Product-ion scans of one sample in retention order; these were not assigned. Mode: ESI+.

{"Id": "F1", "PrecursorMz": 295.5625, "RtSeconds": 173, "peakList": [[90.978,7],[98.972,7],[127.037,10],[131.049,9],[132.049,7],[142.036,7],[145.045,8],[153.007,6],[163.032,6],[175.036,25],[187.030,5],[189.055,19],[190.061,14],[201.006,17],[201.056,10],[203.073,27],[204.074,11],[205.022,6],[210.005,6],[219.040,5],[227.074,11],[237.022,7],[241.054,14],[245.081,45],[246.080,17],[259.095,18],[260.104,11],[262.056,6],[265.002,7],[272.030,7],[282.034,8],[283.985,5],[284.055,100],[285.054,6],[293.023,12],[293.059,68]]}

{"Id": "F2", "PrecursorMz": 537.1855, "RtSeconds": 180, "peakList": [[169.051,6],[175.044,9],[176.071,32],[191.033,11],[192.063,7],[200.070,100],[201.071,16],[207.066,11],[213.041,6],[213.090,10],[215.066,7],[218.081,50],[252.082,7],[281.081,9],[282.074,6],[290.115,7],[291.125,6],[305.332,7],[306.089,8],[306.797,6],[339.216,8],[344.064,9],[344.115,28],[345.130,7],[362.121,12],[412.406,9],[416.153,6],[428.902,7],[450.857,9],[461.179,8],[465.110,8],[474.240,7],[507.491,7],[520.023,8],[534.225,6],[537.186,92]]}

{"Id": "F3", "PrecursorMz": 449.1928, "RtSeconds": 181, "peakList": [[85.029,26],[99.048,9],[137.056,7],[145.064,6],[158.991,9],[187.109,6],[206.041,7],[221.095,7],[226.087,6],[229.151,7],[237.026,11],[239.122,6],[261.105,7],[273.230,7],[276.133,9],[277.035,12],[297.149,9],[303.055,8],[307.116,10],[315.124,9],[321.160,8],[330.120,7],[339.147,6],[341.227,7],[350.083,7],[358.145,7],[365.130,8],[368.166,18],[368.675,11],[377.202,7],[389.162,8],[395.155,8],[425.200,7],[447.179,7],[447.684,7],[449.195,100]]}

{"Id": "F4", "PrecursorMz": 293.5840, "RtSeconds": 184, "peakList": [[98.974,5],[105.032,100],[105.083,5],[116.986,21],[127.039,5],[146.999,4],[157.020,17],[158.995,8],[165.997,6],[171.002,7],[172.974,4],[173.015,7],[175.025,23],[176.024,5],[177.009,10],[191.023,14],[206.089,6],[207.017,7],[213.059,5],[219.021,19],[224.106,63],[225.115,8],[235.053,10],[236.997,6],[237.028,10],[243.015,8],[244.935,5],[251.064,5],[261.030,24],[272.034,6],[272.093,6],[275.047,5],[279.028,5],[280.065,7],[284.057,8],[285.698,6]]}

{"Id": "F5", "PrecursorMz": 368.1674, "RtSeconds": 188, "peakList": [[93.065,12],[133.097,17],[140.085,15],[158.106,14],[163.035,12],[182.023,14],[187.035,12],[195.103,14],[207.063,31],[230.117,18],[250.079,13],[259.048,13],[260.123,11],[265.095,16],[268.751,15],[270.075,11],[277.111,15],[282.082,12],[309.092,12],[328.018,12],[329.150,12],[331.121,12],[332.154,15],[339.392,13],[341.131,18],[343.892,14],[349.160,16],[350.160,53],[350.663,22],[357.145,18],[358.151,19],[359.159,80],[359.659,13],[360.164,14],[364.113,15],[368.169,100]]}

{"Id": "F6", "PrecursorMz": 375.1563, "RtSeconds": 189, "peakList": [[84.939,6],[147.051,5],[158.987,5],[165.056,5],[169.987,5],[177.049,5],[179.012,6],[187.095,6],[188.972,4],[197.048,6],[197.087,6],[202.090,6],[204.094,5],[212.114,5],[216.023,6],[261.117,6],[267.120,5],[268.083,8],[271.126,4],[294.127,5],[296.046,6],[309.912,5],[317.136,5],[323.111,5],[328.168,7],[332.123,5],[333.122,8],[343.140,5],[345.093,6],[351.157,5],[352.780,5],[357.152,8],[366.150,5],[366.447,5],[372.901,7],[375.157,100]]}

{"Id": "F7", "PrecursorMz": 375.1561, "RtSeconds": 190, "peakList": [[81.067,19],[85.031,11],[117.052,10],[127.038,11],[147.078,10],[150.082,11],[167.088,10],[170.999,10],[172.943,8],[193.072,9],[221.087,8],[225.059,9],[227.849,8],[229.090,18],[237.033,8],[240.069,10],[258.124,13],[260.283,8],[263.088,9],[275.189,11],[285.108,11],[297.038,11],[309.090,12],[323.120,8],[327.057,10],[334.137,9],[339.109,9],[349.140,17],[349.908,8],[355.102,9],[355.154,9],[363.118,10],[363.176,8],[364.124,13],[373.180,11],[375.155,100]]}

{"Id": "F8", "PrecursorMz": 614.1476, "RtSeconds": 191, "peakList": [[175.041,11],[177.034,40],[189.054,24],[207.064,14],[216.051,12],[217.104,7],[219.061,8],[227.070,9],[231.039,24],[233.054,11],[246.076,8],[247.042,7],[249.035,56],[256.078,8],[258.034,8],[261.056,8],[263.015,7],[273.057,100],[274.059,16],[276.078,7],[289.053,28],[291.062,13],[306.069,11],[307.085,18],[315.079,8],[376.650,8],[451.107,14],[469.686,8],[521.133,11],[580.148,23],[581.128,9],[582.133,7],[596.143,12],[599.132,8],[612.176,9],[614.145,56]]}

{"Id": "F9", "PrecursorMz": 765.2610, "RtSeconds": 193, "peakList": [[175.038,6],[176.066,6],[195.119,6],[213.088,7],[214.089,7],[379.157,6],[395.193,7],[421.204,10],[439.217,26],[440.228,10],[457.168,6],[465.204,10],[483.091,7],[483.208,17],[484.212,8],[493.152,11],[494.167,5],[501.211,19],[502.218,9],[519.167,6],[519.225,5],[521.097,6],[521.156,5],[563.163,11],[581.171,12],[582.176,7],[599.177,11],[659.185,6],[701.216,100],[702.219,42],[703.217,11],[704.206,7],[719.226,12],[720.239,6],[721.818,5],[742.238,8]]}

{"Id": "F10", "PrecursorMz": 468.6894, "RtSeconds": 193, "peakList": [[109.096,7],[130.065,66],[131.067,15],[175.031,8],[177.056,7],[192.059,8],[194.940,9],[203.153,8],[205.116,10],[211.167,8],[230.965,14],[230.996,8],[232.103,12],[233.119,8],[246.133,9],[249.070,8],[260.055,8],[290.082,8],[290.925,8],[292.020,8],[307.050,8],[324.133,8],[346.092,9],[349.122,8],[350.143,9],[352.934,7],[365.170,7],[366.891,8],[369.123,8],[381.111,11],[390.657,8],[441.119,8],[460.185,8],[466.129,14],[466.304,7],[468.690,100]]}

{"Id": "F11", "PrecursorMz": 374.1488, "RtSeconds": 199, "peakList": [[98.937,8],[101.027,9],[115.050,10],[117.071,8],[138.934,10],[139.041,13],[152.070,11],[153.079,8],[162.988,7],[179.046,12],[189.016,7],[199.066,9],[204.075,8],[217.052,20],[219.013,13],[235.084,8],[241.075,12],[245.006,9],[250.088,9],[257.128,11],[266.089,8],[266.745,12],[268.082,9],[292.145,8],[319.086,16],[320.653,7],[327.120,8],[327.161,23],[328.153,11],[342.144,15],[347.141,8],[354.885,10],[356.088,8],[356.141,22],[359.256,7],[374.150,100]]}

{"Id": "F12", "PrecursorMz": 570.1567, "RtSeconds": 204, "peakList": [[113.005,2],[119.047,6],[130.048,4],[131.046,6],[132.056,4],[147.043,21],[148.044,2],[162.028,4],[170.073,2],[172.025,4],[177.032,14],[179.048,7],[180.048,6],[198.056,2],[226.052,26],[227.054,5],[231.040,2],[232.041,2],[243.044,2],[245.061,6],[275.052,17],[276.056,3],[288.064,4],[306.074,3],[307.084,2],[308.089,3],[329.061,7],[331.059,2],[404.094,100],[405.097,19],[406.092,10],[477.117,3],[552.144,46],[553.144,12],[554.149,3],[570.155,10]]}

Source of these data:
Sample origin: Citrus sinensis
MS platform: maXis 4G
Preparation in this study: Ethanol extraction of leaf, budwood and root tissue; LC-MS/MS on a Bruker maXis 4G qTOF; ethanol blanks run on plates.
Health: Sick
Disease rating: 4.5
Setting: orchard grove
Genotype: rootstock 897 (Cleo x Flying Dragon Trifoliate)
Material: Roots
Extract: ethanol
Strain: Ruby Red scion
Project: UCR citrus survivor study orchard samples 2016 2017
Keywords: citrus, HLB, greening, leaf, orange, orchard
